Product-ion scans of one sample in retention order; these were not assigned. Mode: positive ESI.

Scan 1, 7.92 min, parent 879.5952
135.007	5
146.979	5
200.934	8
200.956	5
216.919	7
226.946	8
249.064	4
313.130	4
352.909	4
395.199	4
404.918	8
412.915	4
538.791	4
879.603	100

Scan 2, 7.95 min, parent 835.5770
134.998	3
146.978	3
184.074	17
226.954	10
430.913	3
652.602	8
653.576	3
653.617	4
654.609	3
776.599	9
777.502	3
777.586	4
778.603	3
835.581	100

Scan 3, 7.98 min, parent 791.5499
184.073	100
185.078	10
791.547	91

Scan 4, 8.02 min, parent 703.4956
95.083	3
109.097	3
184.019	3
184.074	18
226.934	3
251.183	3
329.239	28
330.246	6
357.218	4
367.320	3
368.320	3
375.223	6
701.495	6
703.502	100

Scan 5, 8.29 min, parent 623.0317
289.942	8
331.946	16
393.977	18
413.967	8
415.965	18
455.994	25
456.983	7
475.990	32
477.989	24
539.910	13
540.005	100
541.008	10
558.013	32
623.032	82

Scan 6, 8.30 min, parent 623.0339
331.954	15
351.961	10
393.968	28
413.978	15
415.968	18
455.983	19
475.985	20
477.942	13
477.986	30
540.005	100
541.018	11
558.015	22
559.019	8
623.032	89

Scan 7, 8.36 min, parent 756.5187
158.964	5
184.072	100
200.953	8
216.913	7
226.953	8
454.287	38
455.295	18
753.537	5
754.557	4
756.520	52

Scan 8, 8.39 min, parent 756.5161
184.075	37
436.266	5
436.287	5
454.290	100
455.296	34
456.296	6
756.516	76

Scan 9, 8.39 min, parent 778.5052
184.070	7
200.928	9
200.950	28
226.958	6
310.932	9
378.914	8
441.299	6
476.272	100
477.272	25
478.265	7
478.313	7
598.512	6
601.461	7
722.524	6

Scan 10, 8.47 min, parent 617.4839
158.960	35
216.925	44
218.917	39
235.122	72
289.947	37
335.181	70
335.209	100
336.220	56
339.177	43
393.972	75
539.937	33
539.977	49
540.016	65
615.457	58

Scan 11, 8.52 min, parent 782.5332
146.980	8
184.072	18
351.232	5
454.291	100
455.297	29
456.306	4
782.529	52

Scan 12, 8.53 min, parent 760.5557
161.132	5
184.073	100
189.162	4
200.954	4
201.164	10
215.176	5
216.925	5
226.951	17
321.232	4
321.258	8
339.231	4
339.265	13
414.299	31
415.304	7

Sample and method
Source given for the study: animalia
MS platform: maXis
Preparation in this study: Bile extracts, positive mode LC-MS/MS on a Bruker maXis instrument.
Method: positive mode LC-MS/MS, maXis
Material: bile
Study: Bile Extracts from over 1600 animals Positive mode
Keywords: Bile Acids, Animals, Bile Salts
